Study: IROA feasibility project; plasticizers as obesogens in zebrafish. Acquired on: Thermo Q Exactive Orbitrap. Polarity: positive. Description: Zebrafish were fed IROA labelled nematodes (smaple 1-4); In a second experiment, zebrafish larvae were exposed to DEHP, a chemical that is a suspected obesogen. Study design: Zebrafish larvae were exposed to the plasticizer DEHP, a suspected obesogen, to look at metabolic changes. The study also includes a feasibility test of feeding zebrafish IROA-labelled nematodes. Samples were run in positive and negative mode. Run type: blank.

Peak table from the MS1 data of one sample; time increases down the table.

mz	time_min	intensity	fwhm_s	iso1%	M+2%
73.532	10.17	5.6e4	2	-	-
100.533	10.17	1.8e4	6	-	-
90.506	10.18	5.7e4	2	-	-
311.146	10.18	2.0e4	3	-	-
115.112	10.18	2.8e4	2	-	-
173.153	10.18	1.8e4	2	-	-
236.222	10.19	1.6e4	2	-	-
102.006	10.19	9.0e4	2	-	-
102.062	10.20	7.4e4	3	-	-
73.532	10.20	6.9e4	2	-	-
83.517	10.20	5.8e4	2	-	-
361.190	10.20	3.3e4	2	-	-
81.541	10.20	1.6e4	3	-	-
141.127	10.22	3.1e4	3	-	-
511.119	10.22	1.7e4	2	-	-
83.517	10.22	6.4e4	1	-	-
155.106	10.23	7.1e4	5	-	-
116.107	10.23	1.6e4	16	-	-
349.257	10.25	5.2e4	2	-	-
173.117	10.25	4.3e4	3	-	-
214.619	10.25	2.6e4	2	-	-
99.044	10.25	2.0e4	6	-	-
137.096	10.25	1.9e4	6	-	-
147.062	10.25	1.8e4	3	-	-
313.236	10.25	1.6e4	2	-	-
295.226	10.25	1.6e4	2	-	-
90.507	10.25	6.5e4	7	-	-
229.050	10.25	1.9e4	14	-	-
167.575	10.25	1.6e4	7	-	-
99.014	10.26	5.8e4	2	-	-
91.524	10.26	8.7e4	79	-	-
83.517	10.26	6.7e4	7	-	-
90.504	10.26	6.5e4	5	-	-
190.979	10.27	1.6e4	6	-	-
102.006	10.28	9.2e4	2	-	-
181.086	10.28	3.1e4	3	-	-
123.045	10.28	2.5e4	6	-	-
183.101	10.28	2.3e4	3	-	-
73.532	10.29	6.4e4	3	-	-
112.520	10.30	3.2e4	70	-	-
83.038	10.30	4.0e4	1	-	-
167.107	10.31	2.1e4	5	-	-
104.532	10.32	4.8e4	122	-	-
99.014	10.32	6.1e4	13	-	-
119.086	10.33	7.0e4	6	13	-
103.532	10.33	3.1e4	42	-	-
163.562	10.33	1.9e4	2	-	-
73.532	10.33	6.2e4	4	-	-
165.091	10.34	4.3e4	6	-	-
152.054	10.34	1.9e4	4	-	-
147.080	10.34	3.6e4	4	-	-
171.116	10.34	2.3e4	2	-	-
505.333	10.34	3.8e4	5	-	-
237.147	10.35	3.8e4	3	-	-
100.014	10.35	1.7e4	3	-	-
118.984	10.35	1.6e4	2	-	-
251.162	10.35	2.0e4	7	-	-
500.379	10.36	1.2e5	5	24	8
227.127	10.36	5.2e4	3	-	-
483.352	10.36	4.4e4	5	-	-
171.138	10.36	4.0e4	5	-	-
311.146	10.36	3.4e4	4	-	-
211.132	10.36	2.5e4	5	-	-
213.148	10.36	2.5e4	3	-	-
618.439	10.36	1.8e4	6	-	-
277.141	10.36	1.6e4	3	-	-
103.031	10.37	1.3e5	245	-	-
90.506	10.37	6.3e4	2	-	-
106.992	10.37	1.7e4	10	-	-
141.127	10.37	1.8e4	12	-	-
153.033	10.37	1.6e4	7	-	-
73.532	10.38	6.6e4	3	-	-
204.102	10.38	1.8e4	5	-	-
353.218	10.38	1.7e4	5	-	-
77.998	10.38	3.6e4	15	-	-
91.528	10.38	2.8e4	73	-	-
269.135	10.38	1.9e4	3	-	-
102.006	10.39	9.5e4	6	-	-
90.503	10.39	6.3e4	5	-	-
81.501	10.39	1.8e4	10	-	-
427.264	10.40	1.1e5	2	22	-
387.274	10.40	7.5e4	2	26	-
242.632	10.40	2.4e4	2	20	-
222.119	10.40	1.7e4	2	-	-
83.517	10.40	7.0e4	4	-	-
83.038	10.40	3.8e4	3	-	-
313.197	10.41	1.1e5	5	18	-
308.243	10.41	8.5e4	4	18	-
175.090	10.41	1.6e4	3	-	-
73.532	10.42	7.0e4	2	-	-
90.548	10.42	6.8e4	9	-	-
90.507	10.42	6.7e4	12	-	-
70.514	10.42	3.7e4	27	-	-
99.557	10.42	2.0e4	9	-	-
195.101	10.42	1.8e4	2	-	-
81.540	10.42	1.9e4	8	-	-
217.998	10.42	1.7e4	8	-	-
288.921	10.42	1.6e4	4	-	-
83.037	10.43	4.9e4	5	-	-
146.499	10.43	2.0e4	3	-	-
167.059	10.43	1.7e4	2	-	-
93.024	10.43	2.6e4	29	-	-
169.045	10.44	1.7e4	8	-	-
253.177	10.44	1.7e4	4	-	-
102.007	10.45	8.7e4	3	-	-
217.143	10.45	8.0e4	2	14	-
199.132	10.45	4.7e4	3	-	-
169.075	10.45	4.6e4	2	23	-
153.127	10.45	1.8e4	4	-	-
73.532	10.46	6.2e4	1	-	-
181.122	10.46	3.8e4	4	-	-
83.037	10.46	4.3e4	5	-	-
179.106	10.46	2.4e4	4	-	-
299.109	10.47	4.2e4	3	-	-
169.158	10.47	1.6e4	3	-	-
123.080	10.47	8.9e4	3	-	-
237.109	10.47	3.9e4	3	-	-
277.128	10.47	1.8e4	2	-	-
215.127	10.47	1.7e4	2	-	-
73.532	10.47	6.5e4	3	-	-
90.505	10.47	6.5e4	9	-	-
81.502	10.47	1.6e4	4	-	-
242.632	10.48	8.4e4	2	25	-
102.008	10.48	8.2e4	2	-	-
222.118	10.48	5.8e4	2	34	-
544.346	10.48	5.0e4	2	23	-
422.311	10.48	4.4e4	2	-	-
369.263	10.48	3.6e4	2	26	-
144.138	10.48	2.8e4	3	-	-
443.238	10.48	2.2e4	2	-	-
81.014	10.48	1.7e4	8	-	-
388.277	10.48	2.6e4	5	-	-
139.075	10.49	1.9e4	7	-	-
229.143	10.49	2.5e4	2	-	-
167.575	10.50	2.9e4	3	-	-
156.067	10.51	1.8e4	3	-	-
183.137	10.51	1.6e4	4	-	-
147.062	10.51	5.0e4	3	-	-
173.117	10.51	4.7e4	3	-	-
83.517	10.51	6.6e4	8	-	-
251.064	10.51	2.9e4	2	-	-
229.082	10.52	3.1e4	2	-	-
387.274	10.52	1.1e5	5	-	-
77.998	10.52	3.5e4	17	-	-
185.153	10.52	2.3e4	3	-	-
90.549	10.53	6.8e4	7	-	-
102.028	10.53	6.4e4	2	-	-
83.037	10.53	4.0e4	5	-	-
82.519	10.53	2.3e4	5	-	-
99.557	10.53	1.9e4	8	-	-
81.540	10.53	1.8e4	7	-	-
237.147	10.53	2.0e4	4	-	-
130.522	10.54	5.5e4	166	-	-
311.146	10.54	4.4e4	3	-	-
139.497	10.54	3.1e4	127	-	-
183.101	10.54	2.8e4	4	-	-
73.532	10.55	6.3e4	3	-	-
178.613	10.55	2.1e4	10	-	-
136.021	10.56	3.3e4	14	-	-
83.517	10.56	7.0e4	1	-	-
119.086	10.57	7.1e4	5	14	-
73.532	10.57	6.1e4	1	-	-
121.065	10.57	5.3e4	16	-	-
126.005	10.57	2.2e4	96	-	-
103.507	10.57	1.8e4	3	-	-
102.005	10.58	8.6e4	5	-	-
100.533	10.58	1.6e4	3	-	-
266.172	10.58	7.5e4	2	14	-
99.504	10.58	1.8e4	6	-	-
73.532	10.59	6.1e4	2	-	-
83.517	10.59	7.0e4	4	-	-
544.346	10.59	2.5e4	2	-	-
115.050	10.59	1.6e4	26	-	-
405.284	10.60	1.1e5	2	27	-
422.311	10.60	6.3e4	2	-	-
83.038	10.60	2.6e4	1	-	-
222.119	10.60	6.6e4	3	31	-
242.632	10.60	6.2e4	2	25	-
213.148	10.60	4.8e4	4	-	-
115.016	10.60	2.6e4	9	-	-
443.239	10.60	2.1e4	2	-	-
98.008	10.60	1.6e4	19	-	-
369.263	10.61	1.9e4	2	-	-
108.518	10.61	1.7e4	4	-	-
139.111	10.61	5.2e4	7	-	-
137.132	10.61	2.2e4	14	-	-
173.153	10.61	1.6e4	11	-	-
235.130	10.62	5.6e4	4	-	-
90.506	10.62	5.4e4	3	-	-
230.174	10.62	4.9e4	3	-	-
195.137	10.62	3.4e4	4	-	-
258.206	10.62	1.6e4	2	-	-
90.549	10.63	6.5e4	9	-	-
73.532	10.63	6.1e4	3	-	-
311.146	10.63	2.1e4	3	-	-
193.973	10.63	6.0e4	230	-	-
469.109	10.63	3.0e4	2	-	-
209.153	10.64	1.0e5	2	14	-
249.145	10.64	5.6e4	2	-	-
90.507	10.64	6.1e4	4	-	-
